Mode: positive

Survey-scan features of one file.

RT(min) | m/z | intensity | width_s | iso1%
0.70 | 498.900 | 2.6e1 | 3 | -
0.70 | 152.037 | 2.4e1 | 3 | -
0.70 | 482.860 | 2.4e1 | 3 | -
0.70 | 272.942 | 2.2e1 | 3 | -
0.70 | 203.975 | 2.2e1 | 3 | -
0.70 | 871.800 | 1.4e1 | 3 | -
0.71 | 296.943 | 5.4e1 | 4 | -
0.71 | 441.872 | 5.2e1 | 3 | -
0.71 | 256.939 | 5.2e1 | 4 | -
0.71 | 410.917 | 5.1e1 | 2 | -
0.71 | 700.788 | 5.0e1 | 3 | -
0.71 | 300.901 | 5.0e1 | 3 | -
0.71 | 412.921 | 4.9e1 | 3 | -
0.71 | 244.869 | 4.4e1 | 4 | -
0.71 | 129.033 | 4.4e1 | 4 | -
0.71 | 232.927 | 3.3e1 | 2 | -
0.71 | 123.042 | 3.0e1 | 4 | -
0.71 | 483.853 | 2.6e1 | 3 | -
0.71 | 297.942 | 2.6e1 | 3 | -
0.71 | 473.818 | 2.1e1 | 4 | -
0.71 | 298.940 | 1.9e1 | 4 | -
0.71 | 369.870 | 1.6e1 | 2 | -
0.71 | 568.836 | 1.4e1 | 3 | -
0.72 | 526.895 | 3.9e1 | 3 | -
0.72 | 416.874 | 3.7e1 | 3 | -
0.72 | 117.947 | 3.7e1 | 3 | -
0.72 | 446.826 | 2.9e1 | 3 | -
0.72 | 116.987 | 2.7e1 | 3 | -
0.72 | 233.924 | 2.0e1 | 3 | -
0.72 | 267.928 | 2.0e1 | 3 | -
0.72 | 170.070 | 1.6e1 | 3 | -
0.72 | 500.896 | 1.1e1 | 4 | -
0.72 | 130.965 | 1.0e1 | 4 | -
0.73 | 101.027 | 1.3e1 | 4 | -
0.74 | 149.957 | 2.5e1 | 5 | -
0.77 | 680.696 | 5.3e1 | 2 | -
0.77 | 1066.511 | 4.4e1 | 2 | -
0.78 | 1420.341 | 5.5e1 | 3 | -
0.78 | 963.544 | 5.0e1 | 3 | -
0.78 | 1537.283 | 4.6e1 | 2 | -
